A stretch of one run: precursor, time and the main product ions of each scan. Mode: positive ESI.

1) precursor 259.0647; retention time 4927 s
151.061 6
156.975 17
161.119 13
173.036 9
175.077 20
185.088 10
198.177 6
199.176 33
201.141 13
202.097 8
203.129 21
213.178 8
216.914 67
223.168 8
223.984 6
231.167 7
241.133 100
242.099 39

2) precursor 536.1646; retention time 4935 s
100.112 7
147.066 5
149.045 61
167.055 11
221.084 13
223.064 11
225.042 5
239.095 7
281.051 84
299.062 100
326.965 6
341.018 13
344.976 24
355.069 3
359.029 16
415.037 46
417.857 5
476.871 5

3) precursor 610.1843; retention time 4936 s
100.112 4
149.045 17
167.055 4
221.084 29
225.042 2
239.095 14
267.000 4
281.051 16
283.264 8
285.010 29
299.062 20
344.976 5
355.070 100
400.985 13
415.037 10
418.996 7

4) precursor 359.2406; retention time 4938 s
123.111 7
137.075 4
197.130 5
211.143 7
228.994 7
247.262 6
255.098 6
271.236 8
275.229 7
299.229 14
301.227 9
303.179 8
313.265 12
317.228 15
323.269 10
341.238 59
342.237 31
359.241 100

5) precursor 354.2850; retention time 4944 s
103.062 100
175.025 72
336.361 8
337.227 32

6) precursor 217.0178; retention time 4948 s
95.083 5
99.054 5
111.039 11
115.061 8
129.073 15
135.070 8
155.094 47
157.131 100
158.007 20
171.138 10
173.054 56
175.112 30
175.923 41
183.137 15
185.104 9
189.154 18
199.125 93
200.038 18

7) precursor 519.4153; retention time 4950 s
255.107 9
387.280 11
403.329 10
420.391 12
431.477 9
443.324 7
445.322 15
457.418 13
459.349 31
461.315 24
462.267 6
473.473 7
475.426 8
483.502 9
500.523 8
501.447 100
502.400 36
503.317 13

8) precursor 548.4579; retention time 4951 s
100.112 100
101.115 18
109.101 4
110.938 4
111.115 5
123.117 4
133.087 5
187.042 4
205.868 4
212.190 4
217.039 4
305.142 6
306.143 5
369.088 4
387.210 4
528.176 4
532.524 4
548.463 4

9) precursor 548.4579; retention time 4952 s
123.014 10
305.189 11
306.235 9
418.348 12
449.385 51
473.406 9
475.539 10
487.452 8
488.446 27
489.505 10
490.469 14
491.206 10
503.604 14
512.458 14
513.297 12
529.681 11
530.478 100
531.468 63

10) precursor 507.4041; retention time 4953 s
253.159 3
349.312 4
377.204 3
391.314 4
408.451 3
419.266 8
433.345 5
445.364 4
447.309 24
448.336 6
449.334 10
450.088 19
461.515 9
462.397 42
471.427 13
489.434 100
490.316 16
491.321 4

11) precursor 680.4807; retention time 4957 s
311.319 4
494.431 4
567.384 4
568.412 5
581.547 4
599.641 3
605.532 4
619.352 5
620.522 13
622.331 12
623.442 6
624.441 32
625.167 4
627.088 10
644.659 10
645.654 4
662.498 100
663.530 29

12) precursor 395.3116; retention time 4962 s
109.114 11
123.086 8
137.036 6
151.087 8
165.112 9
179.036 11
193.072 9
253.243 5
265.123 5
281.173 5
307.203 6
335.142 26
337.243 12
349.330 5
353.166 5
359.345 17
377.263 100
378.269 7

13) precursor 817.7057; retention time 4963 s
183.993 100
184.958 25
186.093 5
429.209 3
589.686 3
632.771 5
677.704 4
687.659 4
729.690 3
757.683 15
758.593 3
759.782 7
775.630 4
781.822 5
782.927 4
799.117 11
799.798 50
800.615 10

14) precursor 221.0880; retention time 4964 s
90.952 4
102.953 7
104.968 13
116.968 11
118.984 100
132.999 5
136.994 2
161.031 36
179.041 16
221.087 39

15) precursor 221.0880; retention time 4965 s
111.123 6
119.070 5
121.121 8
123.126 6
135.117 6
137.068 5
147.111 6
149.114 6
151.194 16
161.042 49
162.082 8
163.137 20
175.197 11
177.150 8
179.141 15
193.144 15
203.136 100
204.041 11

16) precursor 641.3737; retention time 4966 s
195.063 38
283.267 34
284.269 13
311.383 17
419.369 11
447.438 12
459.347 13
469.400 24
511.370 12
565.613 15
567.343 14
581.435 32
583.398 38
585.683 14
622.908 26
623.538 100
624.490 51
625.164 12

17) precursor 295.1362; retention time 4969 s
122.942 7
137.141 4
149.118 6
157.078 3
159.088 4
177.125 4
179.180 3
183.048 3
207.038 6
221.070 4
235.154 13
237.049 100
249.095 7
253.153 4
259.251 12
267.175 5
277.135 88
278.152 6

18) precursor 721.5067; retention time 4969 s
100.112 9
113.855 3
122.943 3
123.042 5
135.944 3
146.186 3
158.061 3
178.850 3
180.984 3
184.073 100
185.076 14
190.922 3
195.101 3
496.895 3
718.420 3

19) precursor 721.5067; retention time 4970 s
184.009 44
185.016 18
419.259 14
477.360 14
517.300 17
519.448 13
533.311 18
591.449 22
605.518 15
633.451 13
645.551 15
647.598 16
661.456 82
663.477 34
665.219 20
702.902 27
703.626 100
704.717 24

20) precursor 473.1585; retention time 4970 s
100.112 3
103.076 8
116.968 36
123.041 4
134.978 4
135.118 2
181.083 4
195.036 100
195.098 3
209.077 6
237.083 14
255.119 4
267.121 3
305.092 5
325.160 3
361.156 11
417.217 6

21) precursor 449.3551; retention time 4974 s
85.108 25
86.097 9
99.073 25
141.074 68
142.112 60
143.128 16
289.159 39
290.204 100
291.156 80
307.205 8
308.199 24
309.219 32
361.374 9
389.250 24
391.366 8
431.361 74
432.396 13
433.187 8

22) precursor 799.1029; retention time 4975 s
95.085 5
100.112 16
111.933 4
129.020 6
146.982 11
151.076 5
184.073 100
187.868 4
195.097 6
227.923 4
255.122 7
278.116 5
314.925 9
428.061 6
429.065 48
713.948 7
726.963 5
739.568 15

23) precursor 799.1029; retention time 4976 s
184.026 21
410.913 12
429.193 19
605.138 18
657.518 15
658.761 12
713.717 11
738.752 25
739.599 74
740.756 30
741.574 23
754.736 13
755.652 16
756.780 16
763.193 12
780.648 70
781.718 100
789.836 11

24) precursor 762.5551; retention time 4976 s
100.112 95
125.000 2
184.073 100
185.077 4
495.265 9
551.328 16
607.391 9

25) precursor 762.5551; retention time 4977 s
184.020 22
505.318 3
577.701 3
607.425 8
663.500 100
664.685 3
702.431 3
704.592 2
744.724 10
745.710 3

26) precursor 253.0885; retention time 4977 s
100.112 6
108.927 70
109.101 4
116.968 8
123.081 4
123.117 3
126.937 14
132.963 22
149.132 2
150.973 5
168.984 100
179.068 4
195.036 8
195.100 4
211.031 20
211.153 3
217.158 2
235.166 3

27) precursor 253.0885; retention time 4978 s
123.086 5
137.159 3
165.085 4
168.982 7
179.149 3
181.142 3
192.995 17
195.068 23
197.140 4
207.154 6
211.015 100
217.136 10
235.174 62
236.206 3

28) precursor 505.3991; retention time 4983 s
225.187 6
283.102 7
311.182 5
343.142 6
357.394 5
401.388 6
431.371 6
445.312 8
447.216 18
449.360 5
459.505 6
460.393 7
461.494 8
469.386 9
470.320 7
487.452 100
488.302 29
496.942 8

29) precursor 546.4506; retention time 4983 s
446.449 2
447.344 100
448.258 3
458.397 3
470.480 3
486.114 3
488.282 4
510.382 3
528.384 19
529.469 20
537.718 4

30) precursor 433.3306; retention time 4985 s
85.079 26
99.063 15
127.035 61
141.065 61
148.907 16
210.968 4
275.055 91
275.740 7
289.070 100
293.133 31
307.226 20
318.946 6
320.863 45
322.872 35
373.202 4
415.309 21
416.266 7
433.332 14

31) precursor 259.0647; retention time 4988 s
133.156 11
157.065 12
159.114 10
170.083 14
175.141 9
185.154 12
197.093 10
199.088 53
201.180 17
202.072 9
203.118 8
213.054 21
215.157 13
216.990 97
223.133 18
230.266 10
241.153 100
242.116 54

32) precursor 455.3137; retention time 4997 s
209.102 2
315.188 3
323.193 3
325.215 3
329.122 2
349.077 2
367.264 3
381.283 3
394.455 2
395.244 5
396.752 2
397.357 2
409.243 2
413.329 2
437.269 19
438.367 5
447.145 2
455.312 100

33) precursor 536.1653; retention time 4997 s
100.112 6
147.066 5
149.045 57
167.055 13
221.084 13
223.063 11
225.043 5
239.095 6
281.051 83
299.062 100
326.966 7
341.018 10
344.976 23
355.071 2
359.029 15
415.037 46
417.857 5
476.871 5

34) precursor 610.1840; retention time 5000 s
100.112 6
149.045 46
167.055 10
221.085 56
225.043 7
239.095 26
266.999 19
268.978 6
281.052 34
283.263 21
285.010 100
299.062 42
326.967 5
344.976 14
355.070 91
400.985 26
415.038 7
418.995 16

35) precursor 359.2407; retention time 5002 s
137.073 5
197.150 8
211.153 7
247.238 9
263.206 4
271.054 10
283.179 6
285.221 7
295.178 4
299.221 10
303.205 4
313.213 5
317.148 7
323.163 4
331.300 4
341.216 38
342.301 14
359.246 100

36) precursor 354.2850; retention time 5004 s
103.059 100
174.173 2
175.063 63
336.382 7
337.225 30

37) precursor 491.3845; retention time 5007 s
123.062 6
329.155 8
333.209 6
351.269 5
391.205 6
392.263 9
403.375 17
417.203 9
429.465 7
431.326 21
433.377 11
435.042 19
445.469 8
450.126 6
455.249 11
473.365 100
474.361 12
482.965 13

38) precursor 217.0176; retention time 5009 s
99.074 4
136.143 7
137.150 6
140.030 3
143.020 3
147.107 7
155.103 24
157.101 82
158.073 14
159.104 8
160.899 7
173.134 54
175.077 24
175.930 45
183.150 6
185.221 7
199.159 100
200.151 13

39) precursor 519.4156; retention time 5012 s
255.136 12
313.223 10
387.296 11
389.291 7
403.286 8
420.254 8
431.377 9
445.361 12
457.536 9
459.376 19
461.215 21
477.766 8
483.491 13
487.277 7
501.505 100
502.398 29
503.289 13
519.412 76

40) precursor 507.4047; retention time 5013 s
321.264 5
335.252 5
345.254 4
393.291 5
407.405 6
419.443 6
429.351 4
433.313 9
447.379 20
448.340 12
449.355 17
450.110 16
461.454 9
462.373 36
463.423 3
471.436 13
489.421 100
490.406 19

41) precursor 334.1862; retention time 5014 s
97.070 29
99.118 15
101.095 52
109.121 25
111.107 14
113.003 26
115.063 27
149.059 14
155.147 17
166.957 21
169.173 31
171.139 36
204.109 15
274.227 22
292.152 17
299.203 17
316.188 76
317.110 100

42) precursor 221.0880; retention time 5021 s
90.952 1
102.952 1
104.968 3
116.968 2
118.984 32
132.999 2
136.994 1
160.927 2
161.031 29
179.041 9
221.088 100

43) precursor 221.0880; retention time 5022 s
109.132 6
123.123 9
125.123 3
135.054 5
147.108 2
149.136 6
161.000 46
162.062 2
163.169 14
165.192 11
175.211 14
177.197 11
179.153 17
179.986 3
203.102 100
204.135 7

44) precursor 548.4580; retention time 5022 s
100.112 100
101.115 14
123.116 5
127.979 3
130.915 3
135.878 3
152.868 3
164.056 4
261.752 3
261.762 3
306.142 7
320.947 3
327.305 4
371.294 3
473.367 3
548.458 6

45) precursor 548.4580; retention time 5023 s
305.238 14
306.230 11
417.462 12
418.281 13
448.454 10
449.435 36
460.472 8
461.256 12
475.483 22
488.447 17
490.108 22
502.372 9
503.485 13
512.383 12
513.328 11
529.540 9
530.510 100
531.364 37

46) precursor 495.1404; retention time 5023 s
259.065 100
383.141 7
439.204 23

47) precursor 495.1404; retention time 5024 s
259.039 100
435.426 4
437.100 3
439.225 34
476.440 4
477.361 10

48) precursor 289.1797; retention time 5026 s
106.071 47
107.121 19
109.116 6
149.119 5
161.186 7
185.141 5
193.145 5
205.166 12
227.162 9
228.171 12
229.068 69
230.020 11
231.044 12
243.237 7
253.267 12
261.230 9
271.204 100
272.130 19

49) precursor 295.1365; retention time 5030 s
109.116 4
123.093 8
137.000 8
149.061 5
165.164 6
179.058 6
181.076 4
207.013 9
221.095 6
235.142 12
237.009 100
249.166 11
251.226 4
253.101 6
259.194 9
267.236 5
277.089 83
278.089 6

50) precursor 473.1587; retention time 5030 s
100.112 4
103.076 12
116.968 16
181.083 3
193.083 3
195.036 100
209.078 4
237.083 36
251.124 3
255.122 4
267.119 5
281.135 3
296.941 5
325.163 3
341.155 5
361.157 12
399.200 3
417.219 14

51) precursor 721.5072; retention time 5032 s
183.976 42
461.316 15
477.402 14
503.392 16
531.427 24
589.502 20
591.401 19
623.529 23
647.468 28
660.865 18
661.547 52
663.605 18
675.590 25
676.629 17
685.610 16
702.836 17
703.528 100
704.688 33

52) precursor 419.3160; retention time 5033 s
85.113 19
127.029 67
141.082 8
148.971 14
195.032 2
261.132 10
275.133 100
279.128 4
289.198 11
293.126 33
307.250 2
331.368 4
359.203 5
361.025 6
363.184 7
377.145 12
401.354 25
402.278 5

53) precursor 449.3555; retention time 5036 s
85.116 24
99.101 26
141.062 78
142.116 64
143.127 16
148.965 8
289.121 40
290.171 100
291.162 89
307.251 9
308.178 27
309.149 32
361.374 8
389.304 21
391.360 9
431.359 78
432.365 10
433.246 10

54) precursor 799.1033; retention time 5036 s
100.112 11
137.055 7
146.982 16
181.085 6
184.073 100
185.078 6
193.083 6
208.093 6
253.142 6
287.732 6
317.013 6
344.092 7
348.931 6
429.065 51
495.243 6
569.654 5
605.838 6
739.561 11

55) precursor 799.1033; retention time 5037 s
184.028 27
411.116 14
429.139 13
525.507 14
617.065 14
657.621 16
658.591 12
738.659 13
739.634 73
740.608 49
741.715 13
755.023 14
755.727 12
756.628 16
765.146 12
780.675 81
781.631 100
782.627 12

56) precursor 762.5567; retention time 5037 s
100.112 94
125.000 3
184.073 100
185.077 4
495.266 8
551.328 15
607.391 9
663.457 2

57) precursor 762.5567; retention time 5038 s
183.953 22
607.361 8
663.414 100
702.560 3
744.509 9
745.583 3

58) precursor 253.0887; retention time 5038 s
100.112 7
108.927 70
109.101 4
116.968 10
123.081 4
123.117 2
126.937 14
132.963 21
137.096 2
149.132 3
150.974 5
168.984 100
179.068 4
195.036 8
195.100 5
211.031 18
217.159 3
235.166 3

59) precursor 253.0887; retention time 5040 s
123.120 2
125.128 2
137.100 3
151.061 2
169.007 10
177.093 3
179.101 4
193.006 17
195.033 25
197.074 8
210.990 100
217.127 11
225.210 3
235.178 63
236.256 2

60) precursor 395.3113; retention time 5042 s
109.072 6
123.082 13
125.027 7
137.116 7
151.136 13
165.162 6
179.207 9
193.215 9
233.224 7
275.336 5
307.298 9
321.238 7
335.212 24
337.182 11
349.350 8
359.352 24
377.286 100
378.287 11

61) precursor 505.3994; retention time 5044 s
221.271 8
271.103 9
282.043 8
283.149 29
343.210 13
375.370 14
417.252 18
421.249 11
429.469 21
431.167 11
445.247 38
447.217 23
449.479 8
469.531 14
486.904 29
487.551 100
488.471 28
497.183 17

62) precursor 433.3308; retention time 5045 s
85.087 32
99.092 15
127.037 61
141.075 65
148.956 19
208.915 3
210.951 5
275.053 95
289.060 100
293.133 29
307.153 24
318.961 7
320.903 48
322.856 41
345.219 3
373.215 5
415.274 18
416.206 7

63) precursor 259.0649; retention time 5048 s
137.098 23
143.181 14
157.034 40
161.166 19
171.128 21
175.120 34
185.037 21
197.169 17
198.175 17
199.132 45
200.132 21
201.117 16
203.178 12
217.132 100
218.004 20
231.235 32
241.131 97
242.094 68

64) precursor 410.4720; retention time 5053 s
100.122 8
181.071 5
216.962 100
280.234 6
296.214 5
309.291 5
311.240 7
323.228 10
350.284 32
351.290 12
352.174 11
353.342 11
364.375 5
369.190 9
374.300 14
375.325 6
392.353 81
393.363 59

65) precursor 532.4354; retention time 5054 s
169.064 4
400.172 4
403.312 4
415.394 4
433.372 26
444.456 6
445.389 5
447.326 6
458.458 4
471.496 4
472.508 14
474.347 7
475.282 4
487.396 5
496.530 4
497.447 5
514.444 48
515.377 100

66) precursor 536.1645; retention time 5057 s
100.112 7
147.066 5
149.045 55
167.055 13
221.084 12
223.063 11
225.043 4
239.095 6
281.051 77
299.062 100
326.966 6
341.018 12
344.977 25
355.068 3
359.028 16
415.037 47
417.857 5
476.871 4

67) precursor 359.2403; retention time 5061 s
123.088 6
137.169 4
197.123 5
211.073 4
213.108 3
247.149 4
271.128 9
285.226 4
299.102 18
301.159 4
313.275 3
317.206 7
323.203 5
324.265 5
331.287 3
341.227 40
342.217 17
359.238 100

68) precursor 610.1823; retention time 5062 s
100.112 3
149.045 15
167.055 3
221.084 28
225.043 2
239.095 12
267.000 4
281.051 16
283.263 9
285.010 28
299.062 18
344.976 4
355.070 100
400.985 11
415.036 9
418.995 6

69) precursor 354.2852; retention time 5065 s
103.062 100
175.063 68
336.405 6
337.246 30

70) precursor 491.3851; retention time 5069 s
305.267 7
329.166 6
391.403 6
392.384 12
403.387 19
417.314 9
429.385 5
431.353 36
433.365 12
435.216 23
445.430 9
447.432 6
450.011 8
455.303 11
473.356 100
474.329 18
475.170 7
482.887 9

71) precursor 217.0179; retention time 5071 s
111.100 9
115.054 6
129.096 4
147.147 14
152.930 8
155.078 26
157.056 83
158.060 17
159.081 5
161.081 12
173.057 44
174.129 4
175.038 17
175.984 32
185.091 11
189.159 4
199.046 100
200.157 20

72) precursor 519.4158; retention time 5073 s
195.182 8
281.069 8
313.139 10
371.195 12
387.206 13
431.245 11
443.468 9
445.291 12
459.310 31
460.421 8
461.327 20
473.423 8
477.380 9
483.460 9
500.713 11
501.491 100
502.460 18
503.123 9

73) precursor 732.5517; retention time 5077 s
184.022 100
184.847 2
282.224 3
349.337 2
364.310 3
547.624 3
591.641 9
644.521 2
655.467 2
672.557 8
674.566 3
675.857 2
679.080 3
687.600 2
696.538 4
697.780 4
714.618 34
715.562 36

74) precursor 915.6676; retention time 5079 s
469.320 100
470.309 3
827.690 3
830.528 3
841.477 4
855.614 7
856.572 3
857.710 6
869.899 2
879.792 4
897.027 3
897.834 15
898.854 5

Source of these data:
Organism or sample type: Mus musculus
Mass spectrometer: LTQ Orbitrap Velos Pro
Material: lung
Time: 2 days
Method: lipidomics LC-MS/MS positive mode, LTQ Orbitrap Velos Pro
Project: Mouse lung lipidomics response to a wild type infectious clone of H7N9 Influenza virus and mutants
